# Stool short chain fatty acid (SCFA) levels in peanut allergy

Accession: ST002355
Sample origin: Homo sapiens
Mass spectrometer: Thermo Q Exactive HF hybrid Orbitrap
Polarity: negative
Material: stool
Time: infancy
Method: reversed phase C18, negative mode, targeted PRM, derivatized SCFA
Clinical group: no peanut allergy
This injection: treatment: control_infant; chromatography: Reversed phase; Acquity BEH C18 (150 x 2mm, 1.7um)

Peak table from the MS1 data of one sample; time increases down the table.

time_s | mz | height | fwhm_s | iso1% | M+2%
318 | 242.8748 | 6.0e3 | 2 | - | -
318 | 303.9325 | 5.6e3 | 8 | - | -
318 | 166.0136 | 5.3e3 | 2 | - | -
318 | 174.8867 | 5.9e3 | 7 | - | -
318 | 169.0864 | 5.7e3 | 5 | - | -
318 | 308.9075 | 5.5e3 | 5 | - | -
318 | 215.9265 | 5.5e3 | 3 | - | -
318 | 218.9634 | 5.0e3 | 2 | - | -
318 | 171.9405 | 5.3e3 | 3 | - | -
318 | 395.9620 | 5.3e3 | 4 | - | -
318 | 235.9908 | 1.5e4 | 30 | - | -
318 | 243.0113 | 7.0e3 | 18 | - | -
318 | 230.9000 | 6.8e3 | 15 | - | -
318 | 272.9446 | 5.7e3 | 1 | - | -
319 | 168.9197 | 6.2e3 | 33 | - | -
319 | 199.8993 | 1.3e4 | 2 | - | -
319 | 154.9458 | 5.6e3 | 13 | - | -
319 | 312.0844 | 5.1e3 | 2 | - | -
319 | 303.9504 | 5.4e3 | 4 | - | -
319 | 300.9196 | 5.1e3 | 5 | - | -
320 | 362.1669 | 2.2e4 | 3 | - | -
320 | 423.8436 | 5.9e3 | 2 | - | -
320 | 363.8765 | 5.4e3 | 3 | - | -
320 | 348.1683 | 1.4e4 | 3 | - | -
320 | 185.0427 | 5.5e3 | 4 | - | -
320 | 296.8825 | 5.2e3 | 2 | - | -
320 | 244.8883 | 6.4e3 | 17 | - | -
320 | 227.9668 | 5.9e3 | 16 | - | -
320 | 345.8648 | 5.6e3 | 10 | - | -
321 | 271.9248 | 5.2e3 | 6 | - | -
321 | 199.8992 | 1.3e4 | 3 | - | -
321 | 222.9062 | 6.8e3 | 15 | - | -
321 | 358.0900 | 6.4e3 | 5 | - | -
321 | 166.0130 | 5.4e3 | 3 | - | -
321 | 163.0394 | 7.1e3 | 18 | - | -
321 | 301.0794 | 6.9e3 | 3 | - | -
321 | 304.0902 | 1.9e4 | 3 | - | -
321 | 366.8880 | 7.5e3 | 6 | - | -
321 | 433.8375 | 5.7e3 | 7 | - | -
321 | 306.0872 | 5.5e3 | 2 | - | -
321 | 249.0308 | 5.3e3 | 15 | - | -
321 | 183.9127 | 5.1e3 | 2 | - | -
322 | 174.9967 | 2.5e4 | 26 | - | -
322 | 336.1011 | 9.6e3 | 3 | - | -
322 | 382.1068 | 6.2e3 | 3 | - | -
322 | 192.9324 | 6.1e3 | 23 | - | -
322 | 186.9335 | 5.9e3 | 5 | - | -
322 | 189.0165 | 5.9e3 | 6 | - | -
322 | 365.0043 | 5.6e3 | 2 | - | -
322 | 190.9042 | 5.6e3 | 3 | - | -
322 | 384.8631 | 6.1e3 | 12 | - | -
322 | 301.0714 | 1.6e4 | 3 | - | -
322 | 333.0823 | 6.9e3 | 3 | - | -
322 | 281.8553 | 5.4e3 | 3 | - | -
322 | 224.8830 | 7.5e3 | 2 | - | -
322 | 295.9058 | 7.3e3 | 8 | - | -
322 | 318.8755 | 6.7e3 | 3 | - | -
322 | 359.8532 | 6.3e3 | 8 | - | -
322 | 175.1161 | 6.2e3 | 1 | - | -
322 | 172.0974 | 5.9e3 | 2 | - | -
322 | 265.9281 | 5.4e3 | 7 | - | -
323 | 180.8130 | 1.0e4 | 5 | - | -
323 | 379.0880 | 7.4e3 | 3 | - | -
323 | 187.9341 | 7.4e3 | 37 | - | -
323 | 351.1066 | 6.7e3 | 2 | - | -
323 | 401.1321 | 2.5e4 | 6 | 18 | -
323 | 181.0159 | 1.2e4 | 15 | - | -
323 | 168.9055 | 7.0e3 | 4 | - | -
323 | 222.0884 | 6.9e3 | 8 | - | -
323 | 226.9113 | 5.9e3 | 3 | - | -
323 | 263.8897 | 5.3e3 | 2 | - | -
323 | 177.9517 | 5.3e3 | 5 | - | -
323 | 158.8923 | 5.2e3 | 2 | - | -
323 | 240.9249 | 6.3e3 | 19 | - | -
323 | 237.9077 | 5.8e3 | 12 | - | -
323 | 173.1179 | 5.3e3 | 3 | - | -
323 | 284.9549 | 5.3e3 | 8 | - | -
323 | 292.0944 | 8.2e3 | 3 | - | -
323 | 226.9008 | 5.7e3 | 3 | - | -
324 | 352.1157 | 1.2e4 | 3 | - | -
324 | 161.8934 | 5.7e3 | 6 | - | -
324 | 174.8867 | 5.5e3 | 5 | - | -
324 | 282.0736 | 1.1e4 | 4 | - | -
324 | 290.8739 | 5.7e3 | 2 | - | -
324 | 469.9139 | 5.4e3 | 2 | - | -
324 | 199.8992 | 1.3e4 | 7 | - | -
324 | 169.0864 | 5.7e3 | 5 | - | -
324 | 289.8907 | 5.3e3 | 3 | - | -
324 | 298.8878 | 5.0e3 | 2 | - | -
325 | 326.0999 | 7.9e3 | 3 | - | -
325 | 193.9318 | 7.1e3 | 4 | - | -
325 | 357.1059 | 2.8e4 | 2 | - | -
325 | 314.9357 | 7.9e3 | 3 | - | -
325 | 166.0138 | 5.6e3 | 6 | - | -
325 | 324.9087 | 5.1e3 | 3 | - | -
325 | 166.9261 | 2.2e4 | 37 | - | -
325 | 330.0868 | 2.1e4 | 3 | - | -
325 | 408.1032 | 1.6e4 | 2 | - | -
325 | 340.0791 | 1.3e4 | 3 | - | -
325 | 362.0977 | 9.8e3 | 2 | - | -
325 | 332.0839 | 6.5e3 | 2 | - | -
326 | 414.1290 | 9.0e3 | 2 | - | -
326 | 323.9098 | 6.6e3 | 17 | - | -
326 | 279.9380 | 8.4e3 | 4 | - | -
326 | 272.9447 | 5.1e3 | 2 | - | -
326 | 482.8783 | 5.0e3 | 3 | - | -
326 | 244.9398 | 1.1e4 | 8 | - | -
326 | 332.9226 | 1.0e4 | 19 | - | -
326 | 154.0138 | 7.1e3 | 9 | - | -
326 | 317.8927 | 6.5e3 | 6 | - | -
327 | 174.9335 | 5.4e3 | 4 | - | -
327 | 207.0120 | 9.6e3 | 4 | - | -
327 | 222.9196 | 5.5e3 | 3 | - | -
327 | 399.9886 | 1.6e4 | 3 | - | -
327 | 250.9650 | 1.4e4 | 15 | - | -
327 | 460.0295 | 6.4e3 | 2 | - | -
328 | 458.1191 | 3.0e4 | 2 | - | -
328 | 406.0488 | 2.3e4 | 4 | - | -
328 | 490.0015 | 2.0e4 | 3 | - | -
328 | 322.0449 | 2.0e4 | 3 | - | -
328 | 328.0323 | 2.0e4 | 3 | - | -
328 | 404.9676 | 1.9e4 | 4 | - | -
328 | 250.0642 | 1.7e4 | 3 | - | -
328 | 396.0198 | 1.7e4 | 4 | - | -
328 | 293.0528 | 1.6e4 | 4 | - | -
328 | 288.0608 | 1.5e4 | 4 | - | -
328 | 432.9838 | 1.3e4 | 3 | - | -
328 | 370.0673 | 1.3e4 | 3 | - | -
328 | 450.0134 | 1.1e4 | 3 | - | -
328 | 456.1330 | 8.7e3 | 1 | - | -
328 | 362.9416 | 7.9e3 | 31 | - | -
328 | 369.9991 | 3.1e4 | 3 | - | -
328 | 180.0830 | 2.4e4 | 3 | - | -
328 | 426.9494 | 1.9e4 | 3 | - | -
328 | 366.9953 | 1.9e4 | 4 | - | -
328 | 208.0727 | 1.8e4 | 5 | - | -
328 | 314.0381 | 1.7e4 | 3 | - | -
328 | 378.0066 | 1.7e4 | 3 | - | -
328 | 461.0203 | 1.6e4 | 3 | - | -
328 | 391.9808 | 1.6e4 | 3 | - | -
328 | 393.9810 | 1.5e4 | 4 | - | -
328 | 342.0041 | 1.4e4 | 4 | - | -
328 | 386.0431 | 1.4e4 | 4 | - | -
328 | 343.9972 | 1.2e4 | 4 | - | -
328 | 336.0820 | 1.2e4 | 3 | - | -
328 | 324.9542 | 1.0e4 | 5 | - | -
328 | 352.9199 | 8.9e3 | 18 | - | -
328 | 385.9813 | 8.4e3 | 3 | - | -
328 | 223.1799 | 8.2e3 | 3 | - | -
328 | 334.0444 | 7.4e3 | 2 | - | -
329 | 303.9944 | 3.1e4 | 4 | - | -
329 | 358.9619 | 3.0e4 | 4 | - | -
329 | 332.0009 | 2.5e4 | 4 | - | -
329 | 350.0143 | 2.3e4 | 4 | - | -
329 | 309.0458 | 2.3e4 | 3 | - | -
329 | 264.9349 | 2.2e4 | 70 | - | -
329 | 364.9962 | 2.1e4 | 3 | - | -
329 | 270.0707 | 2.0e4 | 3 | - | -
329 | 314.0999 | 1.8e4 | 4 | - | -
329 | 344.0175 | 1.7e4 | 3 | - | -
329 | 442.8948 | 1.5e4 | 15 | - | -
329 | 360.9591 | 1.3e4 | 3 | - | -
329 | 315.9646 | 1.3e4 | 3 | - | -
329 | 412.0052 | 1.3e4 | 3 | - | -
329 | 382.0257 | 1.2e4 | 4 | - | -
329 | 388.9971 | 1.2e4 | 3 | - | -
329 | 494.9371 | 1.2e4 | 3 | - | -
329 | 438.8748 | 1.0e4 | 10 | - | -
329 | 406.9647 | 9.7e3 | 3 | - | -
329 | 313.9642 | 9.5e3 | 3 | - | -
329 | 312.0844 | 8.8e3 | 1 | - | -
329 | 207.8777 | 7.6e3 | 19 | - | -
329 | 325.9620 | 1.5e4 | 5 | - | -
329 | 261.0418 | 1.5e4 | 4 | - | -
329 | 340.9956 | 1.1e4 | 3 | - | -
329 | 333.8955 | 8.5e3 | 23 | - | -
329 | 334.8808 | 6.5e3 | 3 | - | -
329 | 498.9492 | 2.1e4 | 4 | - | -
329 | 418.9734 | 2.0e4 | 4 | - | -
329 | 174.9153 | 1.9e4 | 2 | - | -
329 | 327.9888 | 1.5e4 | 5 | - | -
329 | 394.9387 | 1.0e4 | 5 | - | -
329 | 339.0586 | 9.7e3 | 3 | - | -
329 | 234.9343 | 9.1e3 | 12 | - | -
329 | 331.9958 | 9.1e3 | 2 | - | -
329 | 156.9151 | 8.4e3 | 12 | - | -
329 | 428.0307 | 2.5e4 | 4 | - | -
329 | 174.9971 | 2.2e4 | 2 | - | -
329 | 405.1173 | 1.4e4 | 3 | - | -
329 | 417.9259 | 1.0e4 | 13 | - | -
329 | 222.9618 | 8.8e3 | 12 | - | -
329 | 243.0107 | 7.3e3 | 9 | - | -
330 | 207.9843 | 8.3e3 | 24 | - | -
330 | 441.8932 | 6.6e3 | 4 | - | -
330 | 400.9101 | 9.7e3 | 13 | - | -
330 | 261.8513 | 9.1e3 | 3 | - | -
330 | 187.9340 | 8.7e3 | 13 | - | -
330 | 210.9369 | 7.9e3 | 5 | - | -
330 | 291.8656 | 8.6e3 | 11 | - | -
330 | 420.8605 | 7.6e3 | 8 | - | -
330 | 166.9427 | 7.3e3 | 11 | - | -
330 | 323.9097 | 6.9e3 | 7 | - | -
330 | 463.8970 | 8.9e3 | 11 | - | -
330 | 228.9942 | 8.8e3 | 2 | - | -
330 | 398.8872 | 6.9e3 | 10 | - | -
331 | 460.0294 | 2.2e4 | 2 | - | -
331 | 249.0323 | 1.6e4 | 9 | - | -
331 | 199.8992 | 1.2e4 | 1 | - | -
331 | 356.9414 | 9.9e3 | 5 | - | -
331 | 154.0139 | 9.8e3 | 12 | - | -
331 | 352.8728 | 8.6e3 | 10 | - | -
331 | 158.0145 | 6.5e3 | 2 | - | -
331 | 154.9458 | 6.1e3 | 2 | - | -
331 | 345.8647 | 5.5e3 | 4 | - | -
331 | 166.9262 | 2.3e4 | 10 | - | -
331 | 280.9278 | 1.5e4 | 7 | - | -
331 | 281.9356 | 1.3e4 | 6 | - | -
331 | 223.9020 | 9.3e3 | 11 | - | -
331 | 462.0249 | 9.2e3 | 2 | - | -
331 | 264.0743 | 9.1e3 | 7 | - | -
331 | 234.1582 | 9.1e3 | 10 | - | -
331 | 151.0393 | 8.2e3 | 16 | - | -
331 | 230.9000 | 7.7e3 | 4 | - | -
331 | 207.0510 | 7.3e3 | 2 | - | -
331 | 324.9431 | 7.0e3 | 8 | - | -
331 | 421.8428 | 5.8e3 | 9 | - | -
331 | 264.9097 | 5.7e3 | 2 | - | -
332 | 367.9072 | 1.1e4 | 13 | - | -
332 | 259.9681 | 9.7e3 | 7 | - | -
332 | 279.9667 | 9.0e3 | 6 | - | -
332 | 369.9224 | 5.4e3 | 2 | - | -
332 | 316.0170 | 1.6e4 | 6 | - | -
332 | 339.9090 | 1.1e4 | 9 | - | -
332 | 495.8470 | 8.7e3 | 5 | - | -
332 | 396.8825 | 7.9e3 | 12 | - | -
332 | 271.9249 | 7.5e3 | 5 | - | -
332 | 489.8304 | 6.8e3 | 10 | - | -
332 | 377.8444 | 5.4e3 | 4 | - | -
332 | 304.9072 | 2.0e4 | 6 | - | -
332 | 222.9837 | 1.1e4 | 6 | - | -
332 | 196.9466 | 9.4e3 | 19 | - | -
332 | 414.0027 | 7.8e3 | 3 | - | -
332 | 355.8559 | 7.5e3 | 8 | - | -
332 | 244.8884 | 6.6e3 | 3 | - | -
332 | 182.0475 | 1.7e4 | 10 | - | -
332 | 361.0910 | 1.6e4 | 6 | - | -
332 | 306.9039 | 1.4e4 | 7 | - | -
332 | 199.8991 | 1.3e4 | 6 | - | -
332 | 281.9672 | 1.0e4 | 3 | - | -
332 | 397.0677 | 8.9e3 | 5 | - | -
332 | 179.0334 | 8.2e3 | 8 | - | -
332 | 392.8704 | 7.6e3 | 10 | - | -
332 | 235.9626 | 7.4e3 | 9 | - | -
332 | 460.9400 | 7.2e3 | 6 | - | -
332 | 270.9489 | 6.3e3 | 4 | - | -
332 | 416.8476 | 6.2e3 | 7 | - | -
332 | 222.9063 | 6.0e3 | 2 | - | -
332 | 254.9419 | 6.0e3 | 2 | - | -
332 | 240.9031 | 5.5e3 | 3 | - | -
333 | 174.9143 | 2.5e4 | 5 | - | -
333 | 235.8617 | 1.4e4 | 10 | - | -
333 | 207.9186 | 1.2e4 | 9 | - | -
333 | 226.0468 | 1.2e4 | 10 | - | -
333 | 178.9938 | 1.0e4 | 4 | - | -
333 | 316.9328 | 9.8e3 | 5 | - | -
333 | 261.9660 | 8.5e3 | 6 | - | -
333 | 343.8942 | 8.3e3 | 11 | - | -
333 | 180.8124 | 8.0e3 | 5 | - | -
333 | 339.9125 | 6.1e3 | 2 | - | -
333 | 334.8812 | 5.6e3 | 4 | - | -
333 | 181.0867 | 5.4e3 | 3 | - | -
333 | 182.9211 | 2.1e4 | 7 | - | -
333 | 476.1533 | 2.0e4 | 3 | - | -
333 | 416.0031 | 1.5e4 | 4 | - | -
333 | 270.0738 | 8.5e3 | 7 | - | -
333 | 197.0428 | 5.4e3 | 4 | - | -
333 | 294.8856 | 1.0e4 | 11 | - | -
333 | 310.0000 | 7.6e3 | 6 | - | -
333 | 182.0413 | 7.5e3 | 5 | - | -
333 | 249.9052 | 7.3e3 | 6 | - | -
333 | 390.8927 | 6.3e3 | 3 | - | -
333 | 380.9234 | 5.2e3 | 2 | - | -
333 | 244.0407 | 2.1e4 | 7 | - | -
333 | 308.9168 | 1.6e4 | 58 | - | -
333 | 395.9093 | 1.6e4 | 31 | - | -
333 | 296.8828 | 5.7e3 | 3 | - | -
333 | 184.8893 | 5.6e3 | 3 | - | -
333 | 482.8128 | 5.3e3 | 2 | - | -
334 | 462.1378 | 1.1e4 | 3 | - | -
334 | 198.9223 | 6.7e3 | 6 | - | -
334 | 155.0707 | 6.5e3 | 2 | - | -
334 | 166.0137 | 5.1e3 | 3 | - | -
334 | 314.9358 | 2.7e4 | 6 | - | -
334 | 301.0795 | 2.4e4 | 4 | - | -
334 | 274.0606 | 1.2e4 | 4 | - | -
334 | 180.9294 | 1.1e4 | 11 | - | -
334 | 314.1001 | 1.1e4 | 3 | - | -
334 | 165.9300 | 5.6e3 | 4 | - | -
334 | 306.0713 | 1.5e4 | 3 | - | -
334 | 279.1103 | 8.8e3 | 4 | - | -
334 | 186.9335 | 6.1e3 | 4 | - | -
334 | 379.0724 | 1.3e4 | 3 | - | -
334 | 295.0381 | 6.8e3 | 6 | - | -
334 | 204.9366 | 6.5e3 | 4 | - | -
334 | 222.0884 | 5.7e3 | 2 | - | -
334 | 220.9128 | 5.7e3 | 6 | - | -
334 | 447.9103 | 5.6e3 | 4 | - | -
335 | 388.0384 | 7.8e3 | 5 | - | -
335 | 244.9398 | 7.8e3 | 11 | - | -
335 | 274.9608 | 6.7e3 | 8 | - | -
335 | 411.8555 | 6.0e3 | 6 | - | -
335 | 207.8366 | 1.2e4 | 10 | - | -
335 | 180.8124 | 9.0e3 | 5 | - | -
335 | 276.9227 | 7.4e3 | 10 | - | -
335 | 278.9437 | 5.3e3 | 4 | - | -
335 | 379.2108 | 5.1e3 | 1 | - | -
335 | 171.0195 | 1.0e4 | 7 | - | -
335 | 182.8995 | 8.4e3 | 10 | - | -
335 | 265.8514 | 7.9e3 | 9 | - | -
335 | 259.9198 | 6.9e3 | 8 | - | -
335 | 382.0213 | 6.3e3 | 2 | - | -
335 | 342.0325 | 6.0e3 | 2 | - | -
335 | 336.0957 | 5.8e3 | 2 | - | -
335 | 168.9197 | 5.7e3 | 6 | - | -
336 | 362.0406 | 1.0e4 | 4 | - | -
336 | 290.0901 | 9.4e3 | 2 | - | -
336 | 237.9246 | 7.5e3 | 10 | - | -
336 | 265.9281 | 6.0e3 | 4 | - | -
336 | 295.8822 | 6.0e3 | 3 | - | -
336 | 244.8883 | 5.9e3 | 5 | - | -
336 | 377.8582 | 5.6e3 | 9 | - | -
336 | 205.8395 | 1.3e4 | 10 | - | -
336 | 263.0790 | 1.2e4 | 3 | - | -
336 | 265.9110 | 8.4e3 | 11 | - | -
336 | 389.0596 | 7.4e3 | 2 | - | -
336 | 207.9848 | 6.5e3 | 8 | - | -
336 | 237.9078 | 5.2e3 | 4 | - | -
336 | 309.0847 | 5.0e3 | 2 | - | -
336 | 436.8779 | 1.4e4 | 54 | - | -
336 | 327.8976 | 7.9e3 | 10 | - | -
336 | 301.0311 | 6.8e3 | 7 | - | -
336 | 384.8632 | 6.2e3 | 5 | - | -
336 | 161.8934 | 6.0e3 | 4 | - | -
336 | 222.9062 | 5.6e3 | 2 | - | -
336 | 272.9447 | 5.2e3 | 7 | - | -
337 | 295.1053 | 1.9e4 | 3 | - | -
337 | 224.9134 | 8.2e3 | 10 | - | -
337 | 415.8674 | 7.2e3 | 11 | - | -
337 | 447.9103 | 7.2e3 | 4 | - | -
337 | 228.9635 | 7.1e3 | 11 | - | -
337 | 240.9250 | 5.9e3 | 3 | - | -
337 | 158.8924 | 5.9e3 | 3 | - | -
337 | 365.1141 | 1.7e4 | 3 | - | -
337 | 443.1305 | 1.0e4 | 3 | - | -
337 | 429.0338 | 9.6e3 | 2 | - | -
337 | 222.9195 | 5.4e3 | 2 | - | -
337 | 192.9707 | 7.3e3 | 12 | - | -
337 | 492.8066 | 5.9e3 | 7 | - | -
337 | 204.9368 | 5.5e3 | 2 | - | -
337 | 264.9097 | 5.5e3 | 5 | - | -
338 | 215.8684 | 2.4e4 | 13 | - | -
338 | 427.0360 | 1.7e4 | 3 | - | -
338 | 239.0150 | 8.3e3 | 11 | - | -
338 | 249.9193 | 7.4e3 | 11 | - | -
338 | 173.1179 | 6.0e3 | 7 | - | -
338 | 162.8385 | 5.9e3 | 4 | - | -
338 | 187.8732 | 5.7e3 | 3 | - | -
338 | 268.0944 | 2.8e4 | 3 | - | -
338 | 182.9213 | 2.1e4 | 7 | - | -
338 | 217.8655 | 1.6e4 | 12 | - | -
338 | 199.8992 | 1.3e4 | 4 | - | -
338 | 250.8878 | 9.4e3 | 13 | - | -
338 | 235.9885 | 6.1e3 | 2 | - | -
338 | 323.9098 | 6.0e3 | 2 | - | -
338 | 334.8812 | 5.5e3 | 5 | - | -
338 | 265.9281 | 5.2e3 | 2 | - | -
338 | 405.8771 | 1.1e4 | 13 | - | -
338 | 301.9348 | 9.8e3 | 12 | - | -
338 | 430.8621 | 7.3e3 | 12 | - | -
338 | 227.9668 | 7.0e3 | 6 | - | -
338 | 270.9489 | 6.5e3 | 4 | - | -
338 | 318.9527 | 6.4e3 | 8 | - | -
338 | 171.9405 | 5.8e3 | 11 | - | -
338 | 283.9297 | 5.3e3 | 5 | - | -
339 | 207.9759 | 6.3e3 | 1 | - | -
339 | 355.8941 | 6.2e3 | 5 | - | -
339 | 174.9336 | 5.1e3 | 8 | - | -
339 | 365.8899 | 1.0e4 | 11 | - | -
339 | 239.9352 | 5.5e3 | 4 | - | -
339 | 458.8627 | 7.0e3 | 10 | - | -
339 | 166.0136 | 6.4e3 | 4 | - | -
339 | 348.8599 | 5.7e3 | 7 | - | -
339 | 155.0455 | 5.4e3 | 3 | - | -
340 | 181.9169 | 1.3e4 | 6 | - | -
340 | 429.8605 | 1.2e4 | 12 | - | -
340 | 183.9127 | 7.3e3 | 2 | - | -
340 | 199.9209 | 5.2e3 | 2 | - | -
340 | 351.9014 | 1.1e4 | 4 | - | -
340 | 222.8859 | 7.2e3 | 5 | - | -
340 | 214.9486 | 6.6e3 | 6 | - | -
